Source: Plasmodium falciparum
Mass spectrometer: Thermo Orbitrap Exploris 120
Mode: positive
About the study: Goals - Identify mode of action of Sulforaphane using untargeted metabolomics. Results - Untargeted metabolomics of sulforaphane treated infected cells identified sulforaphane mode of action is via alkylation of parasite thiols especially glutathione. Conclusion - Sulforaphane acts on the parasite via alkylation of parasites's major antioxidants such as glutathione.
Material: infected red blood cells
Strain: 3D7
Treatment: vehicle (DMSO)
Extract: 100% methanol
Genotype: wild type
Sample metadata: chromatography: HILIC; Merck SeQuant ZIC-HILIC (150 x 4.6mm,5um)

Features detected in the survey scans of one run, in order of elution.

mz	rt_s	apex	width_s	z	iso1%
162.149	13	1.5e6	6	-	-
75.613	13	1.0e6	15	-	-
81.045	14	2.3e6	12	-	-
340.273	16	4.2e5	19	2	48
162.149	18	1.5e6	5	-	-
453.310	18	2.3e5	4	-	-
227.185	18	2.3e5	20	-	-
81.045	20	2.1e6	9	-	-
144.982	20	2.1e6	6	-	-
227.168	23	3.2e5	14	-	-
679.481	24	3.6e5	7	-	-
104.107	25	3.5e5	5	-	-
75.613	28	9.6e5	8	-	-
144.982	30	2.0e6	11	-	-
81.045	30	1.8e6	4	-	-
302.565	30	2.5e5	6	-	-
88.076	31	9.0e5	6	-	-
340.246	31	4.1e5	27	-	-
227.168	31	3.6e5	27	-	-
75.613	32	1.0e6	32	-	-
81.045	36	2.1e6	7	-	-
340.273	37	4.5e5	30	-	-
81.045	41	2.1e6	5	-	-
340.249	44	4.5e5	7	-	-
81.045	45	2.1e6	9	-	-
144.982	47	1.8e6	40	-	-
90.091	51	1.6e6	7	1	6
270.728	55	4.2e5	49	-	-
81.045	56	2.2e6	11	-	-
74.096	56	6.7e5	30	-	-
679.481	56	4.4e5	28	-	-
340.272	56	4.2e5	14	-	-
340.249	57	4.1e5	6	-	-
340.246	61	5.1e5	33	-	-
90.091	64	1.6e6	18	-	-
88.076	64	9.5e5	6	-	-
75.613	67	9.7e5	9	-	-
340.273	67	3.9e5	24	2	47
679.550	67	3.8e5	31	1	42
227.169	71	3.0e5	7	-	-
75.613	74	1.1e6	24	-	-
340.246	74	4.9e5	16	2	44
227.168	74	4.1e5	40	-	-
77.944	74	2.5e5	77	-	-
340.273	79	4.3e5	22	-	-
86.096	82	3.6e5	5	-	-
144.982	83	1.7e6	5	-	-
144.982	90	1.9e6	19	-	-
227.169	91	3.4e5	5	-	-
340.246	93	4.3e5	17	2	49
209.165	94	4.8e5	68	-	-
166.089	94	3.2e5	28	-	-
315.300	94	2.8e5	69	-	-
227.168	96	3.2e5	13	-	-
168.069	96	2.6e5	7	-	-
74.096	99	6.4e5	39	-	-
227.168	101	3.7e5	15	-	-
104.071	102	6.8e5	50	-	-
340.246	102	5.0e5	40	2	43
81.045	103	2.2e6	25	-	-
90.091	103	1.6e6	32	-	-
75.613	110	9.2e5	4	-	-
340.249	111	3.9e5	9	2	48
340.273	112	4.0e5	33	2	45
81.045	114	2.1e6	6	-	-
462.349	116	2.8e5	73	-	-
74.096	120	7.0e5	37	-	-
227.168	120	3.2e5	21	-	-
90.091	121	1.6e6	26	1	6
100.112	121	6.1e5	99	-	-
88.076	122	7.4e5	5	-	-
340.273	123	4.0e5	24	2	41
75.613	124	9.2e5	8	-	-
348.773	124	3.2e5	52	-	-
117.139	125	1.0e6	38	-	-
81.045	126	2.1e6	11	-	-
171.113	127	1.7e6	25	-	-
112.087	127	5.9e5	88	-	-
77.944	127	2.4e5	22	-	-
88.076	128	8.6e5	14	-	-
104.107	128	3.1e5	14	-	-
166.089	129	3.3e5	38	-	-
104.071	130	6.9e5	9	-	-
349.265	130	2.6e5	57	-	-
146.980	131	8.3e5	73	-	-
118.086	131	7.4e5	74	-	-
389.812	131	3.1e5	38	-	-
340.249	132	3.4e5	10	-	-
81.045	133	2.1e6	6	-	-
171.113	133	1.6e6	9	-	-
75.613	133	9.8e5	25	-	-
874.786	134	5.5e5	15	1	69
788.672	134	2.5e5	13	-	-
679.550	135	3.7e5	30	-	-
313.176	135	2.5e5	22	-	-
841.715	136	2.6e5	13	-	-
899.789	136	2.2e5	13	-	-
84.950	137	7.3e5	4	-	-
90.507	137	5.9e5	5	-	-
850.786	137	4.0e5	15	1	55
903.820	137	3.7e5	14	1	64
823.549	138	2.9e5	8	-	-
848.770	138	2.6e5	15	1	67
773.533	139	2.3e6	9	1	46
627.536	139	1.6e6	10	1	51
651.535	139	7.2e5	10	1	50
800.545	139	5.5e5	10	-	-
799.550	139	5.2e5	11	-	-
900.802	139	5.0e5	15	-	-
795.518	139	4.6e5	9	1	68
589.519	139	4.5e5	11	-	-
804.576	139	4.5e5	12	1	39
803.563	139	3.5e5	8	-	-
924.802	139	2.4e5	14	-	-
85.174	139	2.2e6	8	-	-
747.518	139	2.0e6	9	1	54
778.560	139	1.9e6	8	1	43
88.065	139	1.8e6	10	-	-
780.575	139	1.8e6	9	1	52
752.543	139	1.4e6	8	1	43
797.533	139	1.4e6	8	1	43
87.841	139	1.3e6	11	-	-
738.528	139	1.1e6	9	1	38
777.566	139	1.0e6	12	-	-
85.285	139	9.5e5	9	-	-
597.488	139	8.6e5	10	1	49
88.176	139	8.3e5	9	-	-
623.504	139	7.5e5	9	1	43
591.535	139	6.8e5	10	1	41
653.551	139	6.3e5	10	1	50
745.502	139	6.2e5	7	1	43
87.952	139	5.8e5	10	-	-
563.504	139	5.4e5	9	1	39
87.728	139	4.2e5	8	-	-
931.610	139	4.1e5	11	1	46
629.552	139	4.0e5	8	-	-
828.576	139	3.6e5	7	-	-
85.061	139	3.6e5	5	-	-
806.591	139	3.2e5	7	1	44
90.731	139	3.1e5	6	-	-
90.619	139	3.0e5	7	-	-
721.502	139	2.6e5	5	-	-
771.517	140	1.4e6	10	1	48
573.488	140	1.1e6	10	1	33
87.617	140	9.3e5	12	-	-
835.533	140	5.6e5	11	-	-
769.502	140	5.3e5	9	1	49
549.488	140	5.0e5	10	1	45
88.288	140	4.3e5	9	-	-
87.393	140	3.2e5	8	-	-
84.726	140	2.9e5	7	-	-
904.591	141	1.7e6	12	1	45
802.560	141	7.4e5	8	-	-
809.517	141	7.2e5	11	-	-
876.560	141	6.8e5	10	1	56
826.561	141	4.0e5	9	-	-
801.546	141	2.7e5	7	-	-
880.591	142	2.2e6	15	1	61
902.576	142	1.5e6	12	1	54
90.283	142	1.0e6	12	-	-
930.606	142	8.7e5	12	-	-
90.395	142	4.4e5	10	-	-
339.289	142	3.5e5	11	-	-
824.545	142	3.2e5	9	-	-
93.174	142	2.6e5	6	-	-
90.059	142	2.4e5	7	-	-
885.549	142	2.3e5	6	-	-
929.595	142	2.3e5	8	-	-
784.513	143	2.1e6	13	1	50
878.576	143	1.1e6	12	1	46
834.529	143	8.0e5	13	-	-
863.565	143	5.0e5	10	1	53
1028.788	143	2.5e5	6	-	-
882.607	144	2.4e6	16	-	-
854.575	144	1.8e6	13	1	48
654.332	144	1.4e6	9	1	39
808.514	144	1.1e6	14	-	-
87.401	145	1.4e6	5	-	-
610.541	145	1.3e6	27	1	41
662.573	145	1.1e6	30	-	-
639.576	145	1.0e6	21	-	-
657.529	145	7.7e5	7	-	-
682.541	145	7.5e5	8	1	61
852.559	145	7.3e5	10	1	47
608.525	145	6.3e5	7	-	-
628.195	145	4.4e5	8	-	-
630.510	145	4.2e5	5	-	-
313.274	145	3.4e5	7	-	-
686.573	146	1.9e6	16	1	65
760.513	146	1.5e6	22	1	42
684.557	146	1.2e6	25	1	63
693.526	146	8.2e5	12	-	-
865.580	146	7.3e5	11	-	-
688.588	146	6.2e5	6	-	-
87.625	146	6.1e5	4	-	-
650.536	146	4.2e5	6	-	-
758.498	146	3.9e5	6	-	-
369.352	146	3.9e5	10	-	-
430.376	146	3.7e5	4	-	-
805.557	147	1.2e6	10	-	-
